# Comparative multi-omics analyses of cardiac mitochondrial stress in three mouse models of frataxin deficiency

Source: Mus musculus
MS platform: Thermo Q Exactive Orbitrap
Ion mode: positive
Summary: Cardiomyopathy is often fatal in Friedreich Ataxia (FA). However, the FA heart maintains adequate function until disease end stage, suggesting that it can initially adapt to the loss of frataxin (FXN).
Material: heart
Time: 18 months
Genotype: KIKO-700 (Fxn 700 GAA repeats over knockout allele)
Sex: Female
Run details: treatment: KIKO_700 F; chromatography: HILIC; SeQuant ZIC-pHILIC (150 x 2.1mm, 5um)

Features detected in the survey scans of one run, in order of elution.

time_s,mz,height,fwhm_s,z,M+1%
5,139.988,1.4e5,28,-,-
5,198.017,6.8e4,32,-,-
6,183.010,1.7e5,40,-,-
25,114.062,6.2e4,48,-,-
26,271.943,5.9e4,108,-,-
42,140.071,3.6e4,116,-,-
42,215.125,2.7e4,95,-,-
58,277.922,2.7e4,97,-,-
74,114.062,4.6e4,29,-,-
76,120.966,2.9e4,33,-,-
78,136.048,1.3e5,64,-,-
82,393.298,6.4e4,88,-,-
82,152.022,5.5e4,47,-,-
82,202.969,3.3e4,57,-,-
82,366.949,2.8e4,93,-,-
84,319.055,2.8e4,84,-,-
84,250.903,2.8e4,64,-,-
90,114.063,4.6e4,15,-,-
99,281.971,5.1e4,96,-,-
99,165.926,4.4e4,67,-,-
102,80.948,3.8e4,60,-,-
103,114.069,7.2e4,13,-,-
103,114.072,3.7e4,11,-,-
103,81.046,3.6e4,11,-,-
107,721.507,5.6e4,7,1,43
107,884.544,3.2e4,7,-,-
107,766.560,2.7e4,5,-,-
108,654.332,2.9e5,10,1,33
108,680.481,1.0e5,8,1,48
108,708.512,8.3e4,7,1,42
108,663.454,7.4e4,8,1,52
110,628.195,1.2e5,10,1,55
110,536.166,9.8e4,14,1,48
110,702.214,8.1e4,10,1,70
110,684.203,8.0e4,14,-,-
110,480.157,8.0e4,11,-,-
110,685.204,5.8e4,12,1,64
110,637.305,5.5e4,12,-,-
110,611.185,5.4e4,13,-,-
110,695.359,5.0e4,8,-,-
110,114.070,4.7e4,60,-,-
110,776.232,4.5e4,13,-,-
110,682.363,3.7e4,10,-,-
110,777.233,3.6e4,9,1,69
110,790.589,3.3e4,8,-,-
111,434.313,3.4e5,14,1,22
111,674.505,1.8e5,9,1,29
111,554.176,1.6e5,13,1,50
111,732.547,8.7e4,9,1,37
111,610.185,8.1e4,14,-,-
111,540.411,6.7e4,10,-,-
111,371.101,6.3e4,13,-,-
111,463.131,5.8e4,15,1,40
111,783.663,5.8e4,8,-,-
111,796.570,5.2e4,10,-,-
111,759.222,5.1e4,19,-,-
111,830.569,4.7e4,8,1,53
111,612.183,3.6e4,12,-,-
111,223.064,3.4e4,10,-,-
111,505.411,3.3e4,14,-,-
111,463.364,3.0e4,6,-,-
111,622.419,2.9e4,6,-,-
111,297.082,2.8e4,5,-,-
112,449.348,1.8e5,14,1,29
112,806.569,1.1e5,10,1,63
112,770.668,9.7e4,9,1,55
112,484.348,8.0e4,15,-,-
112,537.535,6.6e4,14,-,-
112,542.390,5.9e4,11,-,-
112,369.085,5.8e4,13,-,-
112,393.264,4.6e4,10,-,-
112,381.297,4.0e4,8,-,-
113,482.369,1.6e5,11,1,27
113,392.254,7.8e4,13,-,-
113,565.567,6.6e4,13,1,40
113,758.222,6.2e4,23,-,-
113,742.637,5.2e4,8,-,-
113,556.405,4.6e4,10,-,-
113,426.306,4.5e4,5,-,-
113,760.221,4.4e4,13,-,-
113,751.511,3.5e4,9,-,-
113,445.120,3.3e4,6,-,-
113,427.248,2.7e4,6,-,-
115,768.538,2.4e5,10,1,47
115,460.269,2.3e5,13,1,26
115,424.327,2.3e5,14,1,16
115,398.241,2.0e5,14,-,-
115,498.364,1.7e5,11,1,31
115,563.377,1.4e5,14,1,33
115,521.309,1.2e5,13,-,-
115,483.353,1.1e5,13,-,-
115,473.265,9.1e4,13,-,-
115,414.215,6.6e4,14,-,-
115,83.063,5.4e4,26,-,-
115,445.246,4.1e4,8,-,-
115,433.005,3.6e4,23,-,-
115,437.194,3.2e4,8,-,-
115,833.241,3.1e4,13,-,-
115,470.333,3.0e4,8,-,-
115,773.493,2.9e4,6,-,-
116,415.211,2.5e5,11,1,28
116,387.193,1.7e5,11,-,-
116,599.263,9.4e4,9,-,-
116,432.251,8.9e4,9,-,-
116,528.411,8.6e4,11,-,-
116,404.220,6.9e4,13,-,-
116,557.012,6.7e4,13,3,94
116,594.308,6.4e4,8,-,-
116,544.406,5.7e4,10,-,-
116,334.202,5.4e4,11,-,-
116,584.397,5.2e4,8,-,-
116,589.352,4.9e4,6,-,-
116,83.057,4.4e4,14,-,-
116,409.281,4.3e4,11,-,-
116,309.131,4.0e4,9,-,-
116,412.291,4.0e4,10,-,-
117,311.126,3.1e5,13,1,13
117,352.153,2.5e5,11,1,20
117,512.986,8.5e4,18,3,80
117,287.149,8.0e4,11,-,-
117,327.100,7.5e4,11,-,-
117,542.671,6.7e4,15,-,-
118,404.207,2.3e5,11,1,31
118,470.369,2.3e5,14,1,26
118,387.180,1.7e5,14,1,25
118,366.285,1.4e5,14,-,-
118,527.661,1.1e5,6,3,57
118,486.364,9.9e4,16,-,-
118,445.233,7.7e4,13,-,-
118,804.487,7.2e4,8,2,70
118,673.914,7.2e4,18,-,-
118,498.310,5.5e4,13,3,98
118,522.312,3.5e4,9,-,-
118,110.582,2.8e4,8,-,-
120,463.267,2.6e5,11,1,21
120,308.243,1.9e5,13,1,26
120,760.461,1.6e5,13,2,88
120,306.264,1.4e5,11,-,-
120,387.235,1.3e5,13,-,-
120,291.216,1.3e5,11,-,-
120,428.322,1.3e5,15,-,-
120,782.473,1.2e5,16,2,66
120,354.249,5.9e4,11,-,-
120,472.349,5.9e4,11,-,-
120,171.138,5.6e4,23,-,-
120,195.138,5.6e4,14,-,-
120,396.104,5.5e4,15,-,-
120,509.814,5.0e4,13,-,-
121,412.327,3.6e5,13,1,31
121,465.286,2.9e5,15,-,-
121,738.448,2.8e5,16,2,90
121,443.774,1.8e5,18,-,-
121,405.225,1.7e5,11,-,-
121,487.299,1.6e5,18,2,52
121,329.193,1.1e5,10,-,-
121,542.336,8.1e4,14,-,-
121,293.196,7.1e4,11,-,-
121,258.154,6.0e4,13,-,-
121,307.211,5.8e4,9,-,-
121,230.175,5.1e4,13,-,-
121,622.401,5.0e4,9,-,-
121,83.058,4.9e4,33,-,-
121,352.269,4.8e4,10,-,-
121,289.201,4.8e4,6,-,-
121,328.158,4.2e4,9,-,-
121,313.198,4.1e4,13,-,-
122,288.253,1.3e5,13,-,-
122,423.275,1.1e5,14,-,-
122,629.888,8.2e4,18,-,-
122,784.490,6.7e4,14,-,-
122,445.289,6.2e4,10,2,71
122,531.325,5.1e4,9,-,-
122,316.212,4.9e4,13,-,-
122,239.128,4.1e4,6,-,-
122,340.233,4.0e4,13,-,-
122,489.315,3.8e4,11,-,-
124,370.280,1.1e5,14,-,-
124,868.511,1.0e5,19,-,-
124,414.306,9.4e4,11,-,-
124,250.201,8.4e4,11,-,-
124,310.222,7.3e4,15,-,-
124,578.375,7.3e4,14,-,-
124,467.301,7.1e4,14,-,-
124,384.275,6.6e4,11,-,-
124,466.175,6.1e4,13,-,-
124,278.160,5.4e4,8,-,-
124,401.764,5.2e4,14,-,-
124,828.515,4.3e4,9,-,-
124,526.358,3.5e4,9,-,-
125,233.175,2.4e5,13,-,-
125,673.412,2.3e5,15,-,-
125,379.249,1.5e5,15,2,49
125,228.196,1.3e5,14,-,-
125,249.133,1.3e5,8,-,-
125,509.312,9.0e4,16,-,-
125,458.332,8.6e4,14,-,-
125,172.170,7.9e4,15,-,-
125,444.318,6.2e4,11,-,-
125,695.927,5.6e4,11,-,-
125,252.181,5.4e4,10,-,-
125,322.186,4.7e4,8,-,-
125,912.538,4.6e4,16,-,-
125,72.265,2.9e4,9,-,-
126,249.170,2.3e5,9,-,-
126,266.196,1.8e5,10,-,-
126,465.788,1.4e5,16,-,-
126,416.249,1.3e5,10,-,-
126,534.348,1.2e5,13,-,-
126,271.151,9.9e4,9,-,-
126,266.160,8.5e4,9,-,-
126,240.181,8.0e4,13,-,-
126,294.227,7.5e4,16,-,-
126,430.301,7.1e4,10,-,-
126,405.246,5.7e4,9,-,-
126,302.145,5.6e4,5,-,-
126,423.777,5.6e4,10,-,-
126,286.150,4.7e4,5,-,-
126,274.084,4.7e4,6,-,-
126,231.159,4.3e4,8,-,-
126,368.720,4.2e4,10,-,-
127,780.459,3.5e5,18,1,44
127,377.233,3.5e5,15,2,43
127,696.438,2.9e5,15,1,43
127,241.105,2.5e5,9,-,-
127,629.386,2.3e5,15,-,-
127,207.159,2.3e5,9,-,-
127,372.223,1.9e5,10,-,-
127,824.485,1.8e5,18,1,46
127,400.290,1.6e5,13,1,27
127,740.464,1.5e5,15,1,39
127,175.133,1.5e5,11,-,-
127,173.081,1.4e5,10,-,-
127,446.296,1.4e5,13,-,-
127,401.262,1.3e5,18,-,-
127,117.091,1.3e5,20,-,-
127,490.322,1.3e5,13,-,-
127,264.181,1.3e5,9,-,-
127,272.134,1.2e5,8,-,-
127,383.264,1.0e5,11,-,-
127,224.186,9.7e4,10,-,-
127,347.183,9.5e4,10,-,-
127,386.275,8.5e4,10,-,-
127,697.362,8.4e4,13,-,-
127,357.236,8.1e4,14,-,-
127,356.264,8.1e4,13,-,-
127,295.211,6.4e4,9,-,-
127,613.341,6.3e4,11,-,-
127,869.514,6.2e4,15,-,-
127,741.388,4.9e4,18,-,-
127,214.180,4.9e4,22,-,-
127,284.186,4.7e4,10,-,-
127,312.238,4.4e4,10,-,-
129,235.154,9.1e4,14,-,-
129,267.159,4.1e4,13,-,-
130,328.197,2.3e5,8,-,-
130,474.292,1.8e5,23,-,-
130,242.124,9.5e4,9,-,-
130,289.141,7.9e4,10,-,-
130,256.139,6.6e4,6,-,-
130,267.144,6.1e4,6,-,-
130,261.133,5.9e4,13,-,-
130,115.075,5.6e4,11,-,-
130,585.861,5.5e4,20,-,-
130,202.144,4.8e4,11,-,-
130,200.165,4.3e4,10,-,-
130,468.317,4.2e4,10,-,-
130,592.391,3.9e4,10,-,-
130,76.933,3.7e4,9,-,-
130,107.070,3.6e4,10,-,-
130,140.002,3.3e4,14,-,-
130,260.186,2.8e4,10,-,-
131,191.128,2.8e5,9,-,-
131,284.170,2.1e5,9,-,-
131,325.222,2.1e5,10,-,-
131,609.310,1.6e5,15,1,24
131,342.249,1.5e5,11,-,-
131,208.154,1.4e5,9,-,-
131,653.336,1.3e5,14,-,-
131,347.204,1.2e5,13,-,-
131,211.133,1.0e5,10,-,-
131,402.270,1.0e5,17,-,-
131,569.315,1.0e5,15,-,-
131,546.353,7.9e4,17,-,-
131,229.144,7.6e4,10,-,-
131,355.220,6.3e4,13,-,-
131,233.100,6.2e4,6,-,-
131,338.200,6.2e4,8,-,-
131,410.275,6.1e4,13,-,-
131,246.170,6.1e4,13,-,-
131,274.201,5.3e4,6,-,-
131,72.041,5.3e4,14,-,-
131,563.848,5.2e4,11,-,-
131,676.412,4.6e4,14,-,-
131,281.196,4.5e4,8,-,-
131,585.289,4.2e4,13,-,-
131,227.164,3.6e4,6,-,-
132,232.191,1.1e5,10,-,-
132,237.170,1.0e5,12,-,-
132,176.092,7.1e4,18,-,-
132,228.144,5.5e4,5,-,-
132,288.181,4.6e4,17,-,-
132,298.222,4.1e4,13,-,-
132,183.102,3.8e4,9,-,-
134,223.118,1.5e5,9,-,-
134,474.793,8.7e4,22,2,38
134,335.217,6.5e4,10,-,-
134,162.076,4.6e4,12,-,-
134,306.191,4.0e4,8,-,-
134,357.200,3.9e4,9,-,-
134,216.196,3.8e4,9,-,-
135,481.262,1.8e5,13,1,20
135,565.284,1.6e5,15,1,27
135,240.144,1.5e5,8,-,-
135,525.289,1.3e5,15,1,27
135,190.123,1.2e5,14,-,-
135,497.236,8.8e4,12,-,-
135,270.191,7.4e4,19,-,-
135,268.176,7.3e4,10,-,-
135,232.118,7.3e4,10,-,-
135,541.262,6.7e4,12,-,-
135,632.385,6.4e4,14,-,-
135,588.359,6.3e4,14,-,-
135,218.139,6.3e4,12,-,-
135,548.364,5.9e4,13,-,-
135,249.087,4.9e4,5,-,-
135,228.160,4.3e4,18,-,-
135,271.943,3.7e4,31,-,-
135,142.061,2.7e4,178,-,-
136,521.257,1.6e5,14,-,-
136,358.244,1.2e5,14,-,-
136,209.139,9.5e4,9,-,-
136,108.068,4.8e4,38,-,-
136,258.170,4.5e4,15,-,-
136,180.138,4.5e4,14,-,-
136,180.102,3.9e4,8,-,-
136,196.170,3.2e4,8,-,-
137,291.199,3.4e5,13,1,15
137,437.236,2.7e5,12,1,22
137,179.092,1.0e5,9,-,-
137,226.165,9.3e4,6,-,-
137,196.118,8.8e4,8,-,-
137,158.118,8.4e4,22,-,-
137,504.338,7.9e4,14,-,-
137,452.278,7.3e4,21,-,-
137,222.149,3.7e4,21,-,-
137,142.050,3.5e4,139,-,-
137,581.257,3.2e4,10,-,-
139,460.312,1.3e5,12,1,24
139,500.307,9.8e4,12,-,-
139,544.333,9.4e4,13,1,30
139,415.254,9.1e4,10,-,-
139,455.248,4.8e4,9,-,-
139,224.149,4.4e4,6,-,-
140,371.228,2.9e5,10,1,19
140,496.340,2.3e5,22,-,-
140,416.285,2.1e5,12,1,27
140,409.183,2.1e5,8,1,23
140,238.201,1.8e5,9,-,-
140,477.231,1.8e5,12,1,21
140,453.210,1.5e5,13,-,-
140,314.217,1.2e5,12,-,-
140,482.325,5.3e4,18,-,-
140,522.261,4.9e4,9,-,-
140,162.128,4.6e4,10,-,-
140,297.191,4.3e4,6,-,-
140,226.180,2.9e4,13,-,-
140,140.107,2.8e4,50,-,-
140,216.123,2.7e4,8,-,-
140,108.081,2.7e4,175,-,-
141,365.157,1.5e5,10,-,-
141,433.205,1.3e5,12,1,26
141,223.154,9.5e4,10,-,-
141,411.223,8.9e4,10,-,-
141,135.102,8.3e4,10,-,-
141,267.180,7.5e4,19,-,-
141,352.233,6.8e4,10,-,-
141,136.076,3.5e4,206,-,-
141,165.066,3.0e4,146,-,-
143,372.259,3.4e5,10,1,21
143,456.281,1.1e5,12,1,29
143,156.138,9.8e4,17,-,-
143,230.248,7.9e4,16,-,-
143,192.138,6.2e4,35,-,-
143,289.162,5.9e4,12,-,-
143,208.133,5.8e4,20,-,-
143,182.154,5.0e4,12,-,-
143,148.112,4.8e4,14,-,-
143,204.160,4.2e4,12,-,-
143,180.066,3.5e4,174,-,-
143,174.076,3.3e4,18,-,-
143,182.118,2.7e4,34,-,-
144,253.165,8.4e4,10,-,-
144,172.133,6.1e4,25,-,-
144,214.144,4.9e4,19,-,-
145,322.057,3.2e5,10,1,17
145,367.196,1.2e5,10,-,-
145,497.343,6.6e4,23,-,-
145,344.039,4.2e4,7,-,-
145,506.318,3.8e4,12,-,-
147,384.223,2.2e5,10,1,17
